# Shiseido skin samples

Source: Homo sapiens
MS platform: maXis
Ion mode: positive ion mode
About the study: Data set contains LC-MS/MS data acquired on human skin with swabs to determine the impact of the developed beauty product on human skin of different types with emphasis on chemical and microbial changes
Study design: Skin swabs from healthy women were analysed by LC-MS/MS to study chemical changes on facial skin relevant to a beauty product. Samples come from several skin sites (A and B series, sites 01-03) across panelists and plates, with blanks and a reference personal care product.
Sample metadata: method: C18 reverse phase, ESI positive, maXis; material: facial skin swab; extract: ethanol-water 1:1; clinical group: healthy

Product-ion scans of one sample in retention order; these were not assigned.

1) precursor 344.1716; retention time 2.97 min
344.169 <31> / 255.141 <11> / 254.139 <100> / 208.133 <4> / 180.137 <4> / 137.060 <7> / 95.084 <8>

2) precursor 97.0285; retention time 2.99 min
78.996 <100>

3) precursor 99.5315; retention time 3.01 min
97.031 <86> / 96.007 <15> / 91.031 <18> / 88.024 <100> / 79.018 <46>

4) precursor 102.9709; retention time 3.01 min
102.970 <21> / 85.960 <8> / 84.960 <100>

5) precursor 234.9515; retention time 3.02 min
234.951 <100> / 222.156 <2> / 216.943 <22> / 212.915 <8> / 206.043 <5> / 202.956 <8> / 198.935 <10> / 194.911 <4> / 189.017 <3> / 180.915 <3> / 177.023 <1> / 174.058 <4>

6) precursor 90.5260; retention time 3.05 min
88.024 <100> / 85.451 <5> / 79.018 <25>

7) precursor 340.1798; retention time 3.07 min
338.174 <16> / 338.116 <17> / 329.887 <19> / 322.881 <16> / 321.873 <14> / 320.898 <13> / 311.092 <19> / 310.910 <17> / 310.080 <13> / 306.902 <14> / 299.181 <13> / 297.894 <23> / 293.358 <16> / 268.939 <14> / 242.941 <13> / 190.123 <14> / 177.110 <34> / 167.069 <16> / 160.018 <18> / 133.085 <100> / 89.060 <79> / 87.052 <14>

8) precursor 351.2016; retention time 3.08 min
349.186 <8> / 329.112 <6> / 328.106 <9> / 319.097 <14> / 311.086 <8> / 310.089 <53> / 307.091 <7> / 283.175 <20> / 221.139 <16> / 210.117 <13> / 188.104 <30> / 177.111 <42> / 175.098 <8> / 166.088 <32> / 144.074 <16> / 135.102 <6> / 134.093 <7> / 133.086 <98> / 131.069 <13> / 97.028 <7> / 90.060 <7> / 89.060 <100>

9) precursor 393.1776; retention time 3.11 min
391.287 <9> / 391.222 <9> / 374.901 <9> / 372.904 <9> / 371.173 <12> / 370.681 <36> / 370.175 <100> / 359.686 <8> / 359.192 <14> / 355.405 <9> / 277.101 <21> / 251.076 <26> / 233.073 <22> / 227.179 <8> / 221.035 <7> / 207.059 <15> / 205.041 <9> / 199.100 <8> / 196.085 <10> / 189.045 <12> / 181.059 <9> / 90.064 <8>

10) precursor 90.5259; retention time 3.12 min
88.525 <13> / 88.025 <100> / 87.977 <13> / 79.018 <63>

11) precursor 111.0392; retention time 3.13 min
109.031 <14> / 108.882 <5> / 108.516 <26> / 99.581 <5> / 99.550 <6> / 98.512 <100> / 90.526 <76> / 89.378 <5> / 87.448 <6> / 81.523 <29> / 79.520 <28>

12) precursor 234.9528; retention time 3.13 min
234.951 <100> / 233.079 <8> / 217.942 <11> / 216.940 <7> / 215.092 <6> / 199.048 <15> / 198.959 <9> / 198.928 <2> / 191.946 <16>

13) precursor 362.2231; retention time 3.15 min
337.363 <5> / 336.913 <4> / 336.885 <9> / 327.201 <7> / 304.966 <5> / 283.179 <11> / 278.871 <5> / 221.137 <20> / 199.120 <5> / 185.941 <5> / 177.111 <64> / 175.096 <10> / 155.111 <4> / 155.098 <4> / 151.097 <4> / 133.086 <100> / 131.071 <9> / 107.070 <8> / 90.062 <7> / 89.060 <82> / 88.045 <4> / 80.054 <8>

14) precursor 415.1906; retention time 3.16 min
393.697 <4> / 393.188 <11> / 392.688 <50> / 392.188 <100> / 381.704 <10> / 381.192 <5> / 365.144 <4> / 348.160 <4> / 303.114 <5> / 277.096 <12> / 251.079 <29> / 233.073 <14> / 207.053 <12> / 189.045 <9>

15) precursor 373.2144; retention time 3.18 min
373.212 <46> / 356.897 <30> / 336.884 <23> / 329.687 <28> / 327.196 <23> / 318.879 <21> / 312.112 <21> / 296.833 <19> / 292.818 <24> / 290.891 <25> / 283.188 <57> / 254.133 <23> / 239.147 <37> / 239.059 <21> / 232.129 <58> / 217.036 <24> / 210.109 <27> / 182.034 <25> / 177.113 <90> / 149.027 <29> / 143.095 <23> / 133.089 <100>

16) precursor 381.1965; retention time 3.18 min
381.200 <100> / 373.209 <6> / 359.204 <9> / 357.901 <5> / 337.178 <5> / 333.872 <6> / 329.030 <6> / 326.206 <5> / 322.952 <7> / 319.312 <5> / 311.883 <5> / 294.693 <6> / 277.097 <11> / 249.114 <5> / 197.089 <6> / 188.101 <6> / 187.923 <7> / 144.076 <5> / 139.051 <6> / 133.101 <5> / 133.083 <10> / 89.058 <5>

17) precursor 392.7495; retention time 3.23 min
391.203 <20> / 384.229 <16> / 382.106 <23> / 375.186 <28> / 373.186 <24> / 372.892 <20> / 355.884 <32> / 314.854 <25> / 283.171 <28> / 274.882 <20> / 237.047 <18> / 231.057 <17> / 221.144 <25> / 199.126 <26> / 177.111 <54> / 166.088 <81> / 157.088 <19> / 145.052 <23> / 144.077 <18> / 133.085 <100> / 100.086 <19> / 89.060 <94>

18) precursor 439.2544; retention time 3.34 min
420.946 <20> / 405.879 <17> / 402.729 <18> / 389.964 <14> / 385.997 <21> / 371.703 <15> / 354.942 <18> / 329.959 <14> / 323.983 <17> / 321.271 <14> / 310.917 <20> / 306.221 <14> / 287.226 <18> / 269.168 <13> / 261.197 <13> / 233.127 <15> / 188.153 <35> / 177.158 <50> / 175.083 <12> / 166.132 <24> / 133.117 <23> / 89.084 <100>

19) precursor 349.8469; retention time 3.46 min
349.845 <100> / 329.899 <3> / 321.117 <3> / 303.116 <3> / 284.139 <4> / 283.174 <3> / 277.095 <11> / 262.128 <3> / 251.079 <9> / 240.114 <10> / 233.069 <8> / 227.105 <3> / 218.098 <7> / 207.054 <8> / 196.085 <4> / 193.065 <2> / 189.043 <7> / 177.111 <9> / 174.072 <4> / 161.061 <3> / 133.086 <15> / 89.062 <8>

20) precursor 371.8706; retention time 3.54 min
359.885 <10> / 355.882 <18> / 353.217 <10> / 330.899 <11> / 283.173 <14> / 277.099 <18> / 265.162 <20> / 264.031 <12> / 251.081 <10> / 233.077 <28> / 221.131 <14> / 211.132 <10> / 196.086 <24> / 186.117 <17> / 177.113 <51> / 175.082 <10> / 166.081 <19> / 146.094 <23> / 133.108 <14> / 133.086 <100> / 102.066 <12> / 89.060 <51>

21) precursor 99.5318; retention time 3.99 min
97.031 <17> / 88.049 <15> / 88.022 <100> / 87.004 <17> / 80.994 <14> / 79.015 <33>

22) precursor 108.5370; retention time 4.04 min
105.012 <58> / 87.004 <73> / 79.015 <100>

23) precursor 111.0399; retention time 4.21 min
99.011 <27> / 97.028 <62> / 96.010 <14> / 91.030 <19> / 88.023 <100> / 74.976 <14>

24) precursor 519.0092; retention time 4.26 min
517.279 <14> / 516.769 <29> / 516.266 <24> / 507.996 <18> / 507.498 <100> / 499.998 <14> / 498.503 <27> / 489.676 <17> / 485.776 <16> / 485.283 <24> / 423.057 <19> / 368.855 <16> / 343.666 <15> / 251.077 <19> / 247.930 <16> / 233.072 <22> / 228.119 <14> / 207.057 <16> / 199.093 <15> / 163.013 <13> / 133.086 <13> / 89.060 <29>

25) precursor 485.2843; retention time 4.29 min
485.282 <100> / 483.307 <23> / 482.263 <13> / 481.272 <12> / 464.874 <19> / 448.874 <15> / 430.502 <12> / 428.846 <13> / 415.151 <13> / 394.354 <14> / 374.826 <13> / 368.886 <12> / 341.239 <14> / 313.909 <13> / 310.917 <18> / 263.147 <14> / 239.155 <13> / 177.113 <32> / 175.137 <13> / 149.129 <13> / 145.082 <13> / 117.095 <21>

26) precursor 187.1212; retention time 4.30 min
176.976 <70> / 170.961 <100>

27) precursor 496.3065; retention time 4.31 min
496.301 <47> / 477.359 <33> / 473.832 <32> / 435.345 <37> / 410.834 <32> / 406.755 <33> / 395.208 <34> / 307.084 <47> / 281.093 <46> / 277.093 <48> / 262.148 <31> / 232.947 <39> / 232.131 <39> / 221.132 <55> / 203.950 <42> / 147.099 <35> / 133.086 <52> / 131.108 <35> / 129.089 <35> / 103.077 <100> / 102.068 <33> / 89.060 <31>

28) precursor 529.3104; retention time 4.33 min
529.310 <100> / 526.832 <14> / 526.291 <16> / 524.707 <15> / 517.532 <12> / 507.507 <31> / 436.267 <12> / 409.217 <15> / 330.194 <11> / 277.093 <15> / 265.165 <16> / 262.075 <12> / 251.090 <12> / 209.117 <14> / 191.127 <13> / 177.110 <17> / 175.091 <12> / 133.082 <18> / 104.072 <11> / 103.075 <17> / 89.064 <16> / 87.046 <20>

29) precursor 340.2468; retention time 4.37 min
340.246 <100> / 338.244 <12> / 335.131 <10> / 330.889 <11> / 329.894 <21> / 318.261 <13> / 316.892 <8> / 312.904 <11> / 310.914 <8> / 299.881 <10> / 283.897 <9> / 282.246 <9> / 278.201 <12> / 277.868 <10> / 277.197 <14> / 275.859 <9> / 271.861 <9> / 260.909 <7> / 207.169 <10> / 202.114 <9> / 157.098 <7> / 133.064 <7>

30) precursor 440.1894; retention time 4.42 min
440.188 <100> / 431.686 <9> / 431.187 <24> / 427.042 <4> / 409.031 <10> / 391.024 <5> / 367.020 <18> / 349.008 <6> / 311.027 <9> / 305.019 <4> / 293.016 <8> / 285.219 <3> / 275.010 <5> / 251.007 <4> / 232.997 <12> / 217.160 <7> / 214.987 <9> / 213.010 <3> / 205.001 <8> / 196.979 <3> / 186.991 <8> / 158.998 <3>

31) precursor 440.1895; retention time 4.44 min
440.184 <100> / 431.684 <32> / 431.184 <32> / 427.337 <14> / 367.017 <26> / 343.228 <13> / 342.388 <14> / 322.795 <13> / 305.881 <16> / 299.155 <16> / 293.870 <14> / 293.017 <19> / 271.204 <16> / 251.008 <15> / 241.199 <14> / 233.001 <30> / 217.159 <16> / 214.921 <15> / 206.970 <13> / 196.085 <17> / 172.973 <13> / 103.079 <18>

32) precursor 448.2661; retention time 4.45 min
448.263 <100> / 429.836 <10> / 428.848 <10> / 408.226 <9> / 385.810 <11> / 377.197 <9> / 336.821 <9> / 335.952 <11> / 334.872 <10> / 332.186 <9> / 281.921 <9> / 271.966 <9> / 271.924 <12> / 264.916 <10> / 257.873 <12> / 234.938 <10> / 231.054 <12> / 223.935 <10> / 207.055 <14> / 158.095 <13> / 147.104 <23> / 117.099 <10>

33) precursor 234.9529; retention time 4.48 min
234.952 <100> / 223.969 <20> / 201.224 <12> / 193.949 <24> / 184.938 <29> / 168.927 <22> / 154.060 <22> / 152.953 <19> / 150.044 <27>

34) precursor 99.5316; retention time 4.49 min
97.029 <62> / 91.031 <17> / 89.027 <12> / 88.024 <100> / 87.006 <19> / 80.993 <12> / 79.044 <4> / 79.020 <24>

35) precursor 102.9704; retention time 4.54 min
102.970 <34> / 88.022 <17> / 84.959 <100>

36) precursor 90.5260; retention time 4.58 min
88.023 <100> / 83.038 <31> / 79.017 <66>

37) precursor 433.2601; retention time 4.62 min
433.257 <100> / 430.756 <6> / 430.250 <5> / 428.749 <6> / 416.865 <4> / 354.303 <4> / 333.202 <5> / 331.322 <4> / 319.188 <4> / 314.844 <4> / 313.891 <6> / 310.360 <6> / 286.843 <5> / 199.093 <4> / 165.098 <5> / 151.088 <4> / 147.098 <6> / 135.077 <4> / 117.097 <8> / 103.075 <8> / 89.056 <5> / 81.030 <4>

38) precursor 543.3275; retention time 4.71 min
543.325 <100> / 541.616 <3> / 541.332 <6> / 540.834 <10> / 540.317 <5> / 472.973 <3> / 421.320 <4> / 408.875 <4> / 368.870 <4> / 299.185 <4> / 299.141 <4> / 283.113 <3> / 266.851 <5> / 254.907 <4> / 233.069 <4> / 177.115 <4> / 176.130 <6> / 173.099 <3> / 147.102 <6> / 133.090 <5> / 103.076 <12> / 89.055 <4>

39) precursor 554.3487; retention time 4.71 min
552.661 <37> / 552.416 <49> / 552.299 <100> / 551.320 <53> / 535.446 <38> / 488.729 <71> / 477.809 <37> / 470.785 <39> / 468.783 <45> / 454.098 <43> / 436.212 <36> / 406.761 <55> / 406.207 <36> / 260.910 <64> / 254.872 <45> / 213.073 <40> / 180.113 <53> / 177.111 <97> / 147.108 <91> / 117.092 <61> / 103.075 <43> / 102.067 <49>

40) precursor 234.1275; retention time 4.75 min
234.126 <100> / 232.131 <40> / 231.047 <29> / 224.121 <47> / 223.117 <48> / 222.014 <38> / 219.200 <37> / 216.940 <96> / 214.249 <29> / 210.946 <27> / 198.939 <25> / 194.965 <50> / 190.928 <35> / 176.956 <41> / 153.927 <8> / 134.942 <34>

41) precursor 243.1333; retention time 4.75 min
243.131 <81> / 239.951 <92> / 234.167 <12> / 234.130 <100> / 233.936 <59> / 232.130 <44> / 231.930 <45> / 231.019 <47> / 230.931 <50> / 227.006 <9> / 221.920 <64> / 214.982 <35> / 214.110 <17> / 212.916 <62> / 203.996 <22> / 200.073 <74> / 191.108 <15> / 184.939 <96> / 86.978 <49>

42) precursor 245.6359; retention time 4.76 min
240.008 <36> / 235.127 <32> / 234.140 <71> / 233.072 <31> / 223.984 <36> / 222.012 <89> / 214.109 <41> / 212.975 <100> / 177.038 <11> / 167.145 <37> / 124.083 <38>

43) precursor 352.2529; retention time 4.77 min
352.251 <100> / 350.199 <6> / 342.419 <8> / 341.395 <6> / 334.913 <7> / 333.883 <5> / 324.223 <6> / 318.841 <6> / 308.911 <8> / 301.905 <8> / 298.048 <6> / 291.898 <5> / 290.928 <5> / 262.917 <8> / 259.121 <9> / 212.011 <6> / 202.099 <6> / 200.942 <6> / 197.021 <6> / 184.060 <5> / 150.046 <10> / 146.053 <5>

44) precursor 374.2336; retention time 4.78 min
374.235 <100> / 366.986 <23> / 366.871 <29> / 364.865 <19> / 352.235 <24> / 350.005 <15> / 348.906 <23> / 343.385 <24> / 325.876 <25> / 320.879 <22> / 319.163 <21> / 303.114 <15> / 292.364 <27> / 282.855 <34> / 268.128 <21> / 260.102 <24> / 254.009 <31> / 252.875 <35> / 234.864 <25> / 229.239 <21> / 227.107 <27> / 145.050 <21>

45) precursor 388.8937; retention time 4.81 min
388.892 <82> / 387.130 <34> / 386.877 <38> / 379.887 <33> / 371.307 <41> / 370.888 <41> / 370.294 <35> / 352.867 <100> / 347.899 <37> / 334.867 <55> / 330.873 <42> / 316.849 <44> / 314.859 <35> / 309.862 <43> / 301.867 <40> / 297.900 <32> / 294.903 <34> / 282.853 <40> / 281.886 <38> / 260.910 <33> / 247.083 <30> / 110.061 <34>

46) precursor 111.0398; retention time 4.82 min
101.853 <9> / 97.032 <100> / 88.027 <76>

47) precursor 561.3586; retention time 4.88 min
559.809 <27> / 559.303 <61> / 545.440 <13> / 535.311 <19> / 528.318 <24> / 479.276 <13> / 431.256 <12> / 405.248 <14> / 337.224 <13> / 293.194 <14> / 282.203 <12> / 253.169 <15> / 205.145 <17> / 173.103 <17> / 147.101 <79> / 133.086 <50> / 131.106 <14> / 117.091 <100> / 103.075 <85> / 101.059 <13> / 89.059 <21> / 87.046 <13>

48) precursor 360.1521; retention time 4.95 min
342.275 <49> / 338.896 <100> / 335.874 <50> / 331.391 <47> / 330.876 <42> / 330.680 <40> / 320.877 <44> / 291.900 <61> / 272.921 <70> / 272.882 <60> / 269.916 <52> / 262.916 <52> / 259.159 <42> / 258.866 <45> / 253.913 <40> / 253.865 <51> / 236.861 <57> / 234.943 <47> / 226.899 <54> / 202.111 <64> / 194.951 <75> / 161.115 <45>

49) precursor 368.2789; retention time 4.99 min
368.277 <100> / 366.271 <25> / 360.871 <9> / 353.824 <9> / 349.417 <10> / 344.165 <10> / 336.885 <10> / 335.232 <9> / 324.348 <9> / 321.129 <14> / 310.270 <10> / 305.232 <17> / 303.180 <10> / 297.217 <9> / 296.878 <9> / 288.886 <9> / 280.922 <9> / 202.951 <11> / 195.034 <9> / 184.975 <12> / 135.095 <9> / 110.070 <16>

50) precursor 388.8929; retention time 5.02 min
388.892 <100> / 386.889 <51> / 380.203 <30> / 372.880 <35> / 370.883 <67> / 368.886 <44> / 360.878 <42> / 352.873 <46> / 348.887 <36> / 348.860 <35> / 346.883 <26> / 332.858 <53> / 328.927 <26> / 324.837 <30> / 324.360 <29> / 320.872 <35> / 318.844 <28> / 310.911 <46> / 291.853 <36> / 282.854 <41> / 236.863 <26> / 187.116 <35>

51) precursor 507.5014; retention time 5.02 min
507.499 <100> / 498.490 <33> / 482.809 <18> / 479.283 <19> / 465.839 <17> / 451.496 <18> / 447.815 <21> / 430.237 <21> / 347.205 <18> / 345.820 <16> / 333.816 <20> / 289.137 <18> / 285.144 <18> / 268.139 <19> / 260.079 <16> / 203.071 <18> / 177.114 <36> / 147.102 <48> / 133.088 <40> / 131.107 <19> / 104.080 <29> / 103.080 <30>

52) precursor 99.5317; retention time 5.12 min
97.029 <68> / 88.023 <100> / 79.016 <57>

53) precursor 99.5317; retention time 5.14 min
97.030 <100> / 88.024 <92> / 79.019 <43>

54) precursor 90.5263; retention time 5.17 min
88.022 <100> / 79.018 <29>

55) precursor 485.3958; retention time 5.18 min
485.397 <100> / 482.886 <4> / 470.803 <4> / 464.883 <5> / 462.272 <6> / 457.156 <6> / 436.449 <5> / 420.829 <5> / 393.837 <6> / 392.832 <5> / 388.185 <4> / 387.858 <6> / 376.853 <4> / 310.913 <10> / 301.904 <9> / 277.072 <4> / 273.179 <21> / 177.115 <7> / 147.097 <8> / 103.074 <4> / 89.060 <5> / 88.073 <8>

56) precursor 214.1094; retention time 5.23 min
205.224 <28> / 205.137 <100> / 200.102 <23> / 194.940 <25> / 186.010 <32> / 184.934 <4> / 180.055 <23> / 176.057 <15> / 169.067 <43> / 165.922 <28> / 116.984 <20> / 109.102 <26> / 98.977 <31> / 97.998 <23> / 96.088 <29> / 95.090 <21>

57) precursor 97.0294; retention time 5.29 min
78.307 <100>

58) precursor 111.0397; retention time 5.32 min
97.030 <36> / 96.008 <31> / 95.049 <30> / 88.023 <100> / 79.020 <31>

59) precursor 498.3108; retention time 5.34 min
498.307 <100> / 495.799 <6> / 495.296 <15> / 477.266 <2> / 460.122 <3> / 451.280 <2> / 402.838 <4> / 360.736 <4> / 352.857 <3> / 330.957 <2> / 308.919 <2> / 296.186 <3> / 285.161 <2> / 272.777 <3> / 261.107 <3> / 241.144 <2> / 235.130 <3> / 199.093 <3> / 175.129 <3> / 165.098 <6> / 131.107 <6> / 117.091 <23>

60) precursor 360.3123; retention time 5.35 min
360.312 <100> / 357.877 <14> / 346.367 <22> / 343.997 <17> / 341.130 <14> / 336.919 <11> / 325.848 <15> / 323.157 <13> / 320.880 <15> / 317.906 <21> / 310.874 <21> / 297.869 <12> / 283.143 <24> / 274.892 <22> / 271.924 <18> / 267.084 <16> / 262.916 <17> / 243.034 <15> / 236.903 <15> / 235.878 <20> / 198.086 <26> / 88.082 <13>
